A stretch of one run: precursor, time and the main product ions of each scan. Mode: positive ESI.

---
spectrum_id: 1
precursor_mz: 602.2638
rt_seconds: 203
mz: [70.0130, 116.0293, 120.0402, 167.0493, 170.0281, 215.0597, 217.1083, 218.1116, 229.1306, 243.0569, 245.1065, 246.1093, 257.0743, 263.1190, 312.1216, 340.1199, 341.1217, 342.1179, 360.1801, 361.1836, 459.2008, 460.2032, 487.1951]
intensity: [17, 23, 4, 14, 2, 6, 100, 17, 3, 8, 35, 7, 7, 14, 3, 31, 7, 2, 21, 5, 8, 2, 3]

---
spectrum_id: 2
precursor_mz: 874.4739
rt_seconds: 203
mz: [134.0330, 183.1199, 211.1184, 229.1315, 234.1004, 247.1333, 266.1301, 275.1303, 326.1928, 327.1962, 374.2064, 381.1662, 402.2053, 408.1782, 409.1811, 439.2827, 485.2822, 521.2681, 522.2706, 549.2650, 550.2668, 551.2667, 600.3493, 601.3533, 727.4193, 759.4102, 760.4117, 874.4739]
intensity: [10, 8, 25, 7, 12, 20, 7, 23, 35, 6, 9, 10, 14, 63, 13, 10, 20, 37, 11, 100, 34, 6, 43, 13, 7, 34, 16, 80]

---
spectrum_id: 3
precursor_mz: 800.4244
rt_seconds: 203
mz: [70.0127, 167.0872, 185.0994, 195.0838, 199.0807, 213.0981, 214.1009, 217.1083, 227.0786, 229.0944, 229.1306, 245.1056, 247.1056, 310.1610, 311.1628, 326.1556, 326.1911, 344.1687, 345.1729, 346.1754, 360.1807, 429.2414, 457.2378, 471.2193, 491.2458, 588.3021, 589.3067, 800.4243]
intensity: [4, 4, 4, 9, 6, 31, 3, 12, 20, 5, 7, 12, 5, 18, 3, 4, 6, 100, 18, 3, 3, 3, 8, 3, 8, 37, 12, 6]

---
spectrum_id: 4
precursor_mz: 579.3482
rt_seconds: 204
mz: [70.0126, 86.0487, 113.0281, 116.0296, 120.0400, 126.0159, 167.0879, 183.1190, 195.0846, 209.1031, 211.1180, 213.1001, 223.1317, 226.1309, 227.0538, 227.1309, 229.1309, 230.1341, 254.1288, 263.1183, 326.1927, 327.1963, 328.1994]
intensity: [6, 13, 4, 6, 5, 3, 2, 3, 3, 2, 2, 2, 4, 25, 3, 4, 71, 9, 11, 3, 100, 22, 2]

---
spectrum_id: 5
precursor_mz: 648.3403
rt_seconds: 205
mz: [70.0127, 98.0514, 116.0295, 120.0403, 162.0586, 163.0616, 190.0938, 217.1083, 218.1114, 229.1308, 233.1421, 245.1065, 246.1100, 259.1233, 261.1394, 262.1426, 263.1186, 264.1214, 287.1208, 289.1370, 290.1404, 326.1927, 360.1796, 361.1832, 386.1975, 387.1969, 533.2739, 549.2688]
intensity: [6, 7, 16, 4, 57, 6, 3, 90, 15, 5, 3, 83, 13, 4, 100, 19, 25, 4, 3, 74, 14, 3, 52, 13, 13, 3, 5, 4]

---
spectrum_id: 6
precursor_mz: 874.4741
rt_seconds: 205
mz: [116.0303, 134.0342, 183.1202, 211.1179, 213.1001, 229.1317, 234.0987, 247.1334, 266.1321, 275.1307, 326.1927, 327.1953, 360.1819, 381.1673, 402.2047, 408.1784, 409.1813, 439.2835, 485.2808, 521.2695, 522.2700, 549.2646, 550.2676, 600.3486, 601.3516, 759.4083, 760.4099, 874.4737]
intensity: [8, 9, 16, 26, 8, 17, 10, 18, 9, 23, 37, 10, 10, 12, 14, 53, 12, 10, 21, 33, 10, 100, 24, 38, 15, 32, 12, 64]

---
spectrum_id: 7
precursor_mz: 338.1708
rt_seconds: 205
mz: [70.0130, 110.0286, 112.0454, 116.0295, 117.0307, 120.0415, 132.0427, 140.1057, 145.0605, 152.0470, 153.0309, 172.0796, 180.0455, 197.0756, 214.1077, 217.1072, 229.1104, 242.1100, 244.1411, 257.1066, 259.1371, 271.1360, 274.1366, 288.1632, 289.1645, 299.1326, 316.1613, 317.1620]
intensity: [49, 10, 16, 76, 6, 16, 13, 8, 6, 16, 6, 27, 6, 37, 6, 32, 31, 7, 8, 12, 12, 16, 8, 30, 7, 19, 100, 19]

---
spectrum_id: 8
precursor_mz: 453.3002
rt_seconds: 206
mz: [70.0130, 86.0481, 98.0515, 110.0286, 112.0698, 116.0291, 127.0479, 132.0419, 154.1245, 155.0494, 155.0855, 155.1272, 169.1021, 195.1207, 196.1271, 211.1548, 212.1585, 215.1138, 216.1157, 217.1143, 223.1198, 229.1300, 239.1522, 240.1558, 241.1340, 340.2096, 341.2144, 453.3016]
intensity: [11, 5, 14, 4, 7, 10, 3, 3, 95, 6, 7, 13, 4, 66, 8, 91, 14, 100, 14, 3, 14, 5, 52, 5, 4, 75, 13, 12]

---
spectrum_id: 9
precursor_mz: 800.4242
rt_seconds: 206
mz: [70.0137, 116.0285, 185.0993, 195.0849, 199.0794, 211.1189, 213.0973, 214.1006, 217.1082, 227.0788, 229.0953, 229.1310, 233.1063, 245.1067, 247.1068, 261.1049, 310.1592, 326.1588, 326.1907, 344.1683, 345.1729, 360.1813, 457.2369, 471.2194, 491.2419, 588.3016, 589.3026, 800.4192]
intensity: [4, 5, 8, 13, 8, 8, 31, 7, 15, 32, 7, 21, 5, 20, 8, 5, 17, 6, 12, 100, 23, 11, 8, 7, 7, 33, 12, 9]

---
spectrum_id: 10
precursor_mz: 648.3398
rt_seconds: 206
mz: [70.0132, 98.0510, 116.0296, 120.0409, 136.0383, 162.0584, 163.0620, 190.0950, 217.1080, 218.1111, 229.1313, 245.1065, 246.1091, 259.1224, 261.1389, 262.1428, 263.1183, 264.1220, 289.1367, 290.1401, 360.1798, 361.1835, 386.1972, 532.2364, 533.2710, 549.2661, 645.3233, 646.3261]
intensity: [11, 9, 16, 5, 9, 60, 7, 3, 95, 13, 8, 81, 15, 4, 100, 17, 27, 5, 67, 16, 49, 10, 12, 5, 4, 4, 11, 5]

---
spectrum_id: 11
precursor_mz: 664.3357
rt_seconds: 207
mz: [70.0132, 114.0493, 116.0298, 120.0403, 136.0376, 178.0562, 183.1197, 196.0622, 196.0796, 211.1180, 217.1082, 218.1110, 229.1299, 245.1066, 246.1087, 249.1370, 259.1242, 263.1184, 277.1360, 278.1393, 287.1223, 305.1331, 306.1370, 326.1920, 337.1571, 360.1800, 361.1833, 402.1925]
intensity: [7, 20, 23, 9, 11, 19, 10, 7, 7, 9, 95, 11, 11, 100, 15, 8, 8, 29, 92, 16, 7, 62, 14, 12, 11, 68, 14, 13]

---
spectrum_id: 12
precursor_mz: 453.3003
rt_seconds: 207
mz: [70.0130, 86.0476, 98.0516, 110.0281, 116.0294, 154.1247, 155.0471, 155.0831, 155.1283, 169.1038, 183.1559, 195.1205, 196.1241, 211.1543, 212.1572, 215.1134, 216.1170, 223.1190, 224.1222, 225.0457, 239.1523, 240.1567, 241.1326, 340.2091, 341.2131, 351.0890, 369.0973, 453.3019]
intensity: [11, 4, 14, 5, 6, 100, 4, 7, 10, 4, 4, 61, 8, 82, 11, 94, 11, 19, 4, 6, 48, 8, 5, 77, 14, 11, 4, 11]

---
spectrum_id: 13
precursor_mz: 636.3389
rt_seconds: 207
mz: [70.0136, 86.0480, 116.0288, 120.0405, 136.0402, 169.1014, 183.1193, 185.1359, 195.0862, 197.1010, 199.0797, 211.1185, 213.0952, 217.1073, 229.1314, 230.0818, 233.1051, 233.1416, 234.1090, 245.1051, 261.1030, 261.1393, 262.1074, 263.1184, 279.1145, 326.1937, 376.1763, 377.1761]
intensity: [14, 9, 25, 23, 10, 9, 6, 7, 8, 6, 6, 12, 6, 6, 28, 6, 100, 16, 12, 6, 77, 16, 12, 6, 18, 17, 42, 8]

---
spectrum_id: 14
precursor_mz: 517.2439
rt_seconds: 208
mz: [70.0129, 86.0484, 110.0286, 116.0292, 120.0398, 130.0295, 131.0313, 146.0616, 158.0298, 183.1196, 213.0976, 214.0999, 215.1104, 229.1313, 230.1339, 243.1233, 261.1047, 273.1401, 277.1174, 278.1236, 305.1147, 386.2002]
intensity: [12, 4, 3, 19, 5, 45, 2, 10, 9, 2, 100, 13, 2, 8, 2, 4, 4, 3, 20, 5, 6, 2]

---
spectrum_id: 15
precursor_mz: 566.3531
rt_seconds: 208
mz: [70.0132, 72.0296, 114.0496, 116.0292, 128.0678, 140.0328, 169.1017, 170.1050, 197.1006, 198.1039, 199.1530, 209.1384, 211.1175, 215.1141, 227.1512, 228.1539, 229.1312, 237.1373, 239.1172, 255.1490, 256.1522, 310.1953, 312.1756, 313.1789, 352.2101, 353.2133, 423.2873, 451.2840]
intensity: [9, 6, 27, 22, 16, 5, 98, 10, 100, 10, 11, 4, 6, 8, 86, 12, 4, 4, 4, 81, 14, 3, 39, 9, 30, 6, 3, 9]

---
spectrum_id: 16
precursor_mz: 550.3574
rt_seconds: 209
mz: [70.0129, 98.0512, 112.0698, 113.0740, 116.0290, 120.0414, 136.0371, 169.1014, 170.1032, 183.1562, 197.1005, 198.1036, 211.1546, 212.1579, 213.0981, 215.1130, 229.1311, 230.1340, 237.1352, 239.1530, 240.1556, 312.1759, 313.1780, 326.1946, 336.2137, 337.2170, 435.2904, 451.2868]
intensity: [9, 11, 37, 4, 25, 4, 3, 97, 7, 8, 95, 9, 100, 11, 3, 10, 15, 3, 3, 82, 13, 25, 4, 3, 20, 4, 7, 3]

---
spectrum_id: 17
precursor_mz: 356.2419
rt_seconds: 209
mz: [86.0484, 98.0512, 112.0701, 154.1248, 155.1281, 197.1369, 198.1400, 211.1548, 212.1588, 239.1520, 243.1477, 244.1504, 356.2405]
intensity: [5, 14, 3, 100, 9, 20, 2, 19, 2, 5, 47, 6, 3]

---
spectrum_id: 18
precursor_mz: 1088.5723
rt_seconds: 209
mz: [134.0334, 203.1127, 206.0653, 211.1166, 229.1306, 230.1326, 233.1404, 247.1342, 261.1387, 275.1305, 326.1909, 332.1821, 360.1814, 439.2827, 440.2863, 463.2854, 464.2878, 485.2800, 509.1951, 622.2847, 623.3298, 650.2792, 651.2805, 713.4374, 714.4410, 860.4191, 861.4224, 1088.5729]
intensity: [9, 5, 6, 5, 55, 7, 8, 7, 12, 9, 12, 5, 5, 26, 7, 16, 6, 16, 21, 19, 5, 49, 14, 25, 8, 29, 10, 100]

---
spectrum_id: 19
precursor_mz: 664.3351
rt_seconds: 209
mz: [70.0128, 114.0494, 116.0296, 120.0398, 136.0381, 178.0553, 183.1198, 203.1106, 211.1180, 217.1074, 218.1110, 229.1295, 233.1418, 244.1075, 245.1060, 246.1087, 261.1407, 263.1203, 277.1353, 278.1379, 305.1336, 306.1383, 326.1917, 337.1562, 341.1692, 360.1794, 361.1844, 402.1934]
intensity: [13, 19, 18, 12, 14, 14, 15, 13, 13, 83, 15, 18, 14, 10, 100, 15, 12, 27, 69, 15, 54, 12, 15, 8, 9, 60, 8, 16]

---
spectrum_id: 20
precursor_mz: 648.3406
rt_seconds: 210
mz: [70.0130, 116.0289, 120.0403, 151.0880, 162.0584, 178.1034, 179.1077, 183.1192, 189.0730, 211.1177, 212.1205, 217.1081, 229.1305, 233.1416, 245.1061, 261.1388, 262.1431, 263.1166, 289.1369, 291.1997, 292.2029, 319.1975, 320.2011, 326.1930, 360.1785, 361.1823, 530.3513, 645.4197]
intensity: [16, 28, 21, 21, 53, 54, 19, 28, 16, 31, 16, 81, 26, 19, 67, 100, 22, 24, 53, 46, 36, 64, 69, 19, 53, 17, 15, 44]

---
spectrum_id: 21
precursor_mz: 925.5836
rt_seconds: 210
mz: [86.0485, 120.0404, 132.0636, 157.0996, 185.0989, 203.1119, 204.1156, 233.1415, 234.1443, 261.1393, 262.1422, 316.2074, 332.1826, 333.1859, 445.2740, 463.2853, 464.2890, 465.2918]
intensity: [2, 11, 5, 2, 4, 56, 5, 71, 12, 100, 17, 10, 41, 8, 4, 87, 24, 4]

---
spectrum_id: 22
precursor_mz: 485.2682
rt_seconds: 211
mz: [120.0406, 142.0260, 225.0976, 233.1406, 279.1133, 281.1152, 301.1361, 302.1386, 326.1698, 372.1780, 373.1808, 374.1841, 394.2069, 485.2688]
intensity: [6, 5, 2, 3, 2, 3, 18, 3, 4, 100, 22, 3, 6, 83]

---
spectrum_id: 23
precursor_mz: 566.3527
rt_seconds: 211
mz: [70.0132, 72.0291, 114.0495, 116.0291, 120.0397, 128.0682, 140.0340, 169.1020, 170.1034, 183.1202, 197.1009, 198.1039, 199.1526, 211.1173, 213.0985, 215.1149, 227.1512, 228.1538, 229.1329, 237.1368, 255.1489, 256.1524, 312.1759, 313.1779, 352.2096, 353.2136, 360.1801, 451.2863]
intensity: [9, 6, 26, 30, 6, 15, 5, 92, 9, 6, 100, 13, 9, 8, 8, 11, 79, 10, 8, 6, 83, 10, 40, 7, 28, 5, 7, 8]

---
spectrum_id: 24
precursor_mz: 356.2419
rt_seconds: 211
mz: [70.0133, 86.0487, 98.0512, 112.0692, 116.0286, 120.0411, 144.0437, 154.1250, 155.0849, 155.1287, 183.1566, 197.1367, 198.1400, 207.0845, 210.0468, 211.1539, 212.1592, 239.1531, 243.1479, 244.1511, 356.2434]
intensity: [4, 7, 12, 2, 4, 2, 2, 100, 2, 8, 3, 20, 2, 2, 2, 18, 5, 5, 44, 5, 2]

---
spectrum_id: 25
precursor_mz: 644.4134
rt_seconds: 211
mz: [116.0288, 151.0879, 178.1028, 179.1065, 183.1188, 189.0744, 206.1019, 211.1179, 217.1075, 229.1318, 245.1076, 261.1395, 283.0579, 291.2003, 292.2023, 302.1698, 319.1973, 320.1999, 324.2145, 326.1921, 327.1942, 439.2837, 501.3507, 529.3468, 530.3508, 641.2267, 642.2275, 644.4149]
intensity: [11, 19, 57, 8, 20, 18, 8, 35, 9, 14, 8, 8, 5, 61, 14, 7, 100, 18, 6, 18, 6, 8, 6, 16, 7, 24, 12, 36]

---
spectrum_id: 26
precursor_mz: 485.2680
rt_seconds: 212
mz: [70.0125, 116.0298, 120.0409, 142.0265, 188.0389, 225.0973, 229.0749, 281.1142, 301.1348, 302.1397, 326.1694, 338.1893, 372.1779, 373.1814, 374.1860, 394.2077, 485.2683]
intensity: [2, 4, 4, 7, 2, 3, 3, 4, 16, 3, 4, 3, 100, 23, 3, 5, 83]

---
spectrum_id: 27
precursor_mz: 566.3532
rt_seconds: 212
mz: [70.0120, 72.0293, 114.0499, 116.0292, 120.0393, 128.0679, 169.1017, 170.1055, 183.1190, 197.1012, 198.1050, 199.1538, 211.1180, 213.0963, 215.1142, 227.1510, 228.1548, 229.1319, 237.1379, 255.1488, 256.1513, 263.1204, 312.1752, 313.1791, 352.2092, 353.2119, 360.1795, 451.2837]
intensity: [15, 11, 24, 25, 6, 18, 94, 9, 9, 100, 10, 19, 9, 8, 9, 72, 12, 14, 7, 92, 13, 21, 41, 7, 28, 8, 23, 6]

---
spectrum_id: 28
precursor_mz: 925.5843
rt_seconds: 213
mz: [86.0483, 116.0297, 120.0408, 132.0639, 157.0985, 185.0966, 203.1119, 204.1152, 229.1288, 233.1412, 234.1433, 245.1044, 261.1388, 262.1430, 316.2072, 326.1936, 332.1835, 333.1860, 350.1975, 360.1767, 439.2848, 445.2757, 463.2848, 464.2881, 465.2965, 485.2674, 922.0177, 923.0269]
intensity: [3, 5, 8, 4, 3, 3, 54, 7, 8, 67, 9, 4, 100, 17, 8, 7, 33, 4, 3, 10, 3, 4, 85, 26, 3, 5, 20, 5]

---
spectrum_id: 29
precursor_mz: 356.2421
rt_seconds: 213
mz: [83.9961, 84.0321, 86.0486, 98.0506, 104.9899, 110.0276, 116.0294, 120.0402, 130.0245, 144.0447, 154.1251, 155.1316, 162.0526, 163.0437, 197.0748, 197.1372, 198.1406, 210.0518, 211.1537, 235.0901, 239.1545, 243.1476, 244.1502, 292.9691]
intensity: [2, 3, 7, 13, 3, 3, 6, 8, 3, 6, 100, 7, 2, 2, 3, 20, 5, 2, 17, 2, 6, 39, 8, 4]

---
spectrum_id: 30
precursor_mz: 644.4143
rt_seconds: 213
mz: [70.0130, 116.0296, 151.0889, 178.1037, 179.1062, 183.1199, 189.0730, 206.1030, 211.1176, 213.0976, 217.1057, 229.1322, 245.1075, 263.1182, 283.0541, 291.2002, 292.2044, 302.1706, 319.1974, 320.2022, 326.1925, 360.1783, 382.1624, 529.3467, 602.3502, 641.2250, 642.2318, 644.4147]
intensity: [10, 18, 16, 64, 10, 19, 17, 9, 41, 7, 16, 29, 16, 11, 45, 53, 9, 9, 100, 26, 29, 21, 8, 19, 10, 36, 19, 34]

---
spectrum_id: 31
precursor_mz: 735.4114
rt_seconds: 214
mz: [70.0135, 116.0297, 120.0408, 136.0387, 183.1206, 185.1361, 195.0848, 211.1159, 213.1333, 217.1084, 229.1316, 233.1048, 233.1440, 245.1073, 246.1083, 261.1025, 263.1183, 326.1934, 360.1810, 361.1842, 376.2105, 380.1949, 408.1823, 409.1840, 473.2697, 485.2677, 523.2529, 524.2557]
intensity: [12, 21, 12, 39, 13, 29, 25, 13, 43, 81, 19, 15, 12, 100, 19, 30, 35, 15, 98, 21, 15, 11, 26, 10, 13, 14, 46, 14]

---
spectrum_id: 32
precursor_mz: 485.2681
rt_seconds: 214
mz: [70.0127, 116.0288, 120.0407, 142.0266, 188.0425, 225.0962, 281.1128, 301.1359, 302.1376, 326.1674, 338.1934, 354.1638, 371.1931, 372.1786, 373.1809, 374.1811, 394.2081, 485.2682]
intensity: [2, 6, 6, 6, 3, 3, 3, 16, 4, 3, 2, 3, 3, 100, 23, 3, 5, 89]

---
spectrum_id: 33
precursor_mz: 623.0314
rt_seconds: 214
mz: [116.0290, 229.1304, 289.9251, 331.9396, 351.9474, 353.9422, 393.9598, 395.9581, 413.9671, 415.9637, 455.9810, 457.9757, 475.9879, 477.9830, 540.0034, 541.0059, 558.0130, 559.0182, 623.0314]
intensity: [4, 11, 5, 9, 5, 5, 16, 4, 10, 10, 18, 5, 18, 34, 83, 10, 30, 4, 100]

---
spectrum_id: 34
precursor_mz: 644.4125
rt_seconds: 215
mz: [86.0478, 116.0291, 151.0890, 178.1034, 183.1191, 211.1184, 213.0968, 229.1311, 245.1060, 263.1186, 283.0566, 287.1203, 291.2012, 292.2029, 302.1691, 319.1976, 320.2009, 324.2143, 326.1933, 360.1800, 361.1806, 529.3537, 554.2441, 560.2690, 602.3531, 641.2258, 642.2315, 644.4130]
intensity: [12, 37, 21, 77, 46, 77, 14, 40, 20, 19, 26, 14, 84, 14, 15, 100, 20, 23, 31, 37, 15, 20, 40, 13, 16, 24, 13, 36]

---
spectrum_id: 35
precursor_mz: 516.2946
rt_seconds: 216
mz: [125.9827, 157.0687, 159.0830, 171.0855, 185.1034, 199.1206, 208.0372, 209.1048, 211.1210, 213.0981, 213.1382, 225.1388, 227.1188, 227.1549, 228.1230, 229.1332, 241.1352, 241.1724, 248.0720, 295.2232, 319.2265, 320.2309, 337.2390, 338.2424, 352.1432, 462.2604, 463.2637, 464.2659]
intensity: [32, 4, 8, 4, 7, 12, 21, 13, 7, 4, 14, 5, 26, 12, 5, 7, 4, 6, 5, 5, 20, 9, 65, 18, 4, 100, 32, 10]

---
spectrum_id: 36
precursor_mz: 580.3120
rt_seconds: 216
mz: [70.0132, 110.0287, 116.0295, 120.0403, 121.0436, 171.0815, 183.1199, 187.0780, 188.0833, 219.1237, 227.0879, 229.1305, 231.1002, 247.1227, 263.1206, 267.1287, 268.1340, 293.1498, 295.1270, 296.1321, 318.1665, 324.1175, 326.1934, 360.1791, 394.2023, 395.2053, 437.2486, 465.2418]
intensity: [4, 4, 20, 67, 9, 5, 4, 29, 4, 4, 4, 8, 7, 9, 9, 99, 19, 4, 100, 21, 8, 8, 8, 9, 26, 8, 4, 8]

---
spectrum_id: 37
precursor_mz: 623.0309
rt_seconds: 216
mz: [229.1295, 289.9243, 291.9214, 331.9407, 351.9458, 393.9608, 413.9692, 415.9607, 455.9806, 457.9765, 475.9877, 477.9836, 540.0029, 541.0035, 558.0140, 559.0151, 623.0321]
intensity: [5, 5, 4, 6, 5, 16, 10, 11, 14, 4, 19, 29, 78, 8, 28, 4, 100]

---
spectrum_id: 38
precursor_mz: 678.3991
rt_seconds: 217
mz: [70.0127, 116.0292, 183.1197, 185.0776, 186.0806, 211.1183, 212.0922, 213.0954, 223.0621, 224.0646, 229.1320, 240.0902, 266.1308, 280.1629, 324.2141, 325.1259, 325.1876, 326.1922, 327.1963, 336.1566, 353.1234, 353.1843, 354.1881, 439.2841, 535.3351, 563.3336, 564.3328, 678.4000]
intensity: [3, 9, 25, 21, 4, 42, 64, 11, 12, 3, 7, 11, 4, 5, 4, 9, 71, 39, 7, 5, 4, 100, 26, 6, 4, 23, 8, 35]

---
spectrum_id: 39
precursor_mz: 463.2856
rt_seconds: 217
mz: [86.0487, 120.0403, 121.0437, 132.0642, 157.0994, 185.0993, 203.1122, 233.1414, 234.1433, 261.1395, 262.1443, 332.1828]
intensity: [23, 100, 11, 12, 8, 6, 16, 52, 8, 17, 3, 2]

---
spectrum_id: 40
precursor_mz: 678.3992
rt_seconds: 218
mz: [70.0129, 116.0300, 183.1198, 185.0779, 186.0817, 211.1183, 212.0925, 213.0962, 223.0612, 229.1300, 240.0891, 266.1297, 280.1612, 308.1593, 324.2121, 325.1257, 325.1878, 326.1917, 327.1939, 336.1556, 353.1849, 354.1881, 355.1909, 439.2840, 535.3352, 563.3315, 564.3345, 678.4007]
intensity: [3, 8, 29, 24, 4, 50, 66, 9, 11, 9, 10, 6, 6, 4, 4, 8, 65, 41, 7, 6, 100, 25, 4, 9, 5, 21, 9, 35]

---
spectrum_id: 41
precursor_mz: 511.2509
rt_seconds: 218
mz: [70.0127, 86.0493, 104.9898, 110.0292, 116.0288, 120.0405, 125.9831, 130.0260, 147.0415, 183.1202, 199.1203, 227.0937, 228.0978, 229.0999, 229.1314, 250.0386, 255.0919, 256.0961, 267.0689, 268.0513, 269.0583, 283.0897, 284.0916, 335.1370, 336.1385, 337.2392, 376.1822, 462.2647]
intensity: [6, 3, 4, 3, 8, 3, 4, 10, 4, 3, 3, 100, 16, 4, 16, 3, 81, 16, 21, 35, 4, 15, 5, 28, 6, 9, 4, 9]

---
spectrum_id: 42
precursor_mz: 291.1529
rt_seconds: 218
mz: [86.0483, 103.0104, 105.0259, 110.0281, 117.0163, 119.0333, 120.0399, 130.0275, 132.0429, 133.0447, 144.0077, 144.0431, 164.0114, 178.0559, 179.0599, 211.1158, 215.9847, 244.0188, 246.0538]
intensity: [9, 3, 14, 3, 3, 3, 6, 2, 88, 6, 5, 4, 2, 100, 10, 3, 6, 7, 2]

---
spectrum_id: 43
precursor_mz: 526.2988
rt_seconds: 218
mz: [70.0128, 130.0269, 144.0450, 158.0497, 159.0545, 171.0604, 172.0637, 181.0664, 199.0595, 215.1137, 216.1172, 227.0937, 227.1298, 228.1331, 255.0928, 255.1252, 267.1306, 268.1252, 283.0901, 284.1578, 296.1242, 312.1547, 313.1605, 395.2188, 396.2226, 413.2094, 414.2142, 526.2990]
intensity: [9, 10, 13, 33, 8, 75, 9, 27, 7, 80, 10, 31, 100, 14, 34, 10, 12, 18, 10, 28, 8, 54, 12, 59, 15, 55, 15, 17]

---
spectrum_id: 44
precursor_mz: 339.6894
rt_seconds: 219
mz: [70.0126, 86.0492, 110.0297, 116.0288, 117.0322, 120.0411, 185.0772, 193.0724, 194.0714, 195.0621, 196.0447, 197.0804, 212.0923, 213.0950, 223.0616, 240.0920, 244.1444, 280.1613, 308.1602, 325.1881, 326.1919, 337.0901, 338.1010]
intensity: [8, 4, 3, 29, 4, 4, 20, 2, 3, 6, 3, 2, 100, 19, 9, 4, 2, 8, 3, 42, 10, 7, 3]

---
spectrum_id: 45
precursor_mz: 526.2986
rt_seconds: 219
mz: [70.0130, 130.0266, 144.0450, 158.0504, 171.0605, 172.0635, 181.0669, 199.0571, 210.1016, 215.1137, 216.1171, 227.0947, 227.1301, 228.1332, 229.1322, 255.0916, 256.0944, 267.1294, 268.1255, 283.0897, 284.1573, 312.1559, 313.1567, 395.2190, 396.2210, 413.2098, 414.2153, 526.2996]
intensity: [13, 14, 20, 37, 79, 13, 27, 9, 9, 73, 12, 39, 100, 19, 9, 51, 8, 14, 19, 15, 33, 44, 11, 55, 15, 47, 13, 16]

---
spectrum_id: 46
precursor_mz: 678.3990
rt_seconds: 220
mz: [86.0491, 116.0288, 183.1190, 185.0781, 186.0798, 211.1183, 212.0925, 213.0958, 223.0613, 229.1312, 240.0942, 266.1281, 280.1624, 324.2128, 325.1260, 325.1883, 326.1924, 327.1964, 336.1579, 353.1254, 353.1845, 354.1880, 439.2840, 535.3422, 563.3336, 564.3364, 675.3625, 678.3991]
intensity: [4, 13, 35, 28, 4, 48, 77, 10, 14, 14, 8, 4, 7, 7, 9, 67, 43, 6, 7, 4, 100, 23, 8, 4, 20, 7, 5, 32]

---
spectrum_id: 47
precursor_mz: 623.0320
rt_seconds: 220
mz: [229.1303, 289.9246, 331.9401, 351.9474, 393.9619, 395.9565, 413.9664, 415.9622, 455.9805, 457.9792, 475.9881, 477.9829, 540.0031, 541.0045, 558.0140, 623.0320]
intensity: [5, 5, 8, 6, 16, 4, 9, 12, 16, 5, 19, 33, 84, 10, 33, 100]

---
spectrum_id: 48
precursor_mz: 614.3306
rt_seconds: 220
mz: [70.0124, 116.0301, 166.0285, 183.1193, 184.1240, 194.0287, 211.1181, 212.1215, 213.0958, 229.1302, 230.1317, 261.1141, 262.1176, 263.1228, 289.1127, 290.1150, 326.1926, 327.1970, 386.1719, 387.1768, 554.2477]
intensity: [3, 10, 2, 39, 4, 8, 36, 6, 2, 11, 2, 100, 14, 2, 41, 7, 16, 5, 9, 3, 2]

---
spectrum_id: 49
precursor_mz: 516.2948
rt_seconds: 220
mz: [70.0131, 110.0288, 116.0297, 120.0399, 125.9824, 130.0272, 136.0389, 157.0661, 159.0860, 199.1193, 208.0357, 209.1055, 211.1201, 213.1374, 215.1147, 227.1182, 227.1580, 228.1235, 229.1345, 241.1732, 243.1542, 255.0908, 319.2307, 337.2408, 338.2405, 462.2618, 463.2688, 464.2570]
intensity: [33, 13, 21, 15, 43, 10, 12, 11, 12, 15, 39, 19, 11, 31, 12, 22, 15, 10, 38, 13, 9, 9, 21, 83, 33, 100, 36, 13]

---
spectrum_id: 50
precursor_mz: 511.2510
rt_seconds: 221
mz: [70.0131, 84.0313, 110.0293, 116.0282, 125.9832, 129.0666, 130.0255, 183.1211, 207.0854, 211.1191, 213.0962, 227.0933, 228.0979, 229.1316, 250.0365, 255.0924, 256.0945, 267.0692, 268.0511, 283.0895, 335.1351, 336.1406, 337.2370, 391.6639, 394.6843, 462.2595, 508.2539, 509.2197]
intensity: [17, 5, 13, 11, 9, 6, 16, 9, 5, 6, 7, 100, 10, 24, 8, 94, 18, 14, 33, 17, 19, 10, 8, 5, 6, 8, 7, 5]

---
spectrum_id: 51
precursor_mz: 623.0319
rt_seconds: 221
mz: [289.9252, 331.9386, 351.9448, 353.9427, 393.9602, 413.9659, 415.9660, 455.9815, 457.9760, 475.9875, 477.9829, 540.0031, 541.0040, 558.0125, 623.0316]
intensity: [5, 7, 8, 5, 17, 12, 11, 13, 5, 18, 33, 83, 7, 31, 100]

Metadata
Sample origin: Photobacterium galatheae
Acquired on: impact HD
Sample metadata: extract: methanol; strain: DSM 100496; medium: DSMZ medium 535; setting: growth temperature 30 C
Data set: Untargeted LC-MS/MS bacterial exometabolome
Tags: Natural products
